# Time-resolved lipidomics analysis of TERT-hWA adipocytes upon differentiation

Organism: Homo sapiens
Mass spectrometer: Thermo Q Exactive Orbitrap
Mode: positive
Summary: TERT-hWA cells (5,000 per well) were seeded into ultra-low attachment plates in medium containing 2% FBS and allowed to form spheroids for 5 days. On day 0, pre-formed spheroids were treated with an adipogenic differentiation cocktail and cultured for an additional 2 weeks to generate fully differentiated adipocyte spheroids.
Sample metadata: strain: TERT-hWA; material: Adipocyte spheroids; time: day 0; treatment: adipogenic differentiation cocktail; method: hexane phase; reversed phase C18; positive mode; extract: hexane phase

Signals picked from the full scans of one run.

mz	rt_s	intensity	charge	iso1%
538.801	859	5.3e4	-	-
480.158	859	4.7e4	-	-
1012.707	859	4.4e4	-	-
300.254	859	4.2e4	-	-
778.577	862	8.0e4	-	-
799.508	862	8.0e4	-	-
399.179	864	8.3e4	-	-
448.291	864	5.2e4	-	-
258.170	864	5.2e4	-	-
1032.774	864	5.0e4	-	-
470.246	864	4.8e4	-	-
350.218	864	4.6e4	-	-
513.372	864	4.5e4	-	-
320.243	864	3.8e4	-	-
470.813	867	6.6e4	-	-
409.272	867	6.6e4	-	-
613.184	867	5.5e4	-	-
751.565	867	5.0e4	-	-
563.821	867	4.6e4	-	-
397.184	867	4.2e4	-	-
479.395	867	4.2e4	-	-
279.180	867	3.9e4	-	-
326.254	867	3.9e4	-	-
560.423	867	3.8e4	-	-
283.175	867	3.8e4	-	-
505.364	870	5.2e4	-	-
572.505	872	9.6e4	-	-
604.790	872	6.2e4	-	-
736.543	872	5.5e4	-	-
421.889	872	4.2e4	-	-
343.173	875	4.2e4	-	-
276.217	875	3.9e4	-	-
260.194	875	3.9e4	-	-
330.170	875	3.8e4	-	-
597.465	878	9.5e4	-	-
672.778	878	4.5e4	-	-
327.382	878	4.4e4	-	-
851.561	881	1.3e5	1	62
896.621	881	1.2e5	1	71
889.518	881	1.0e5	-	-
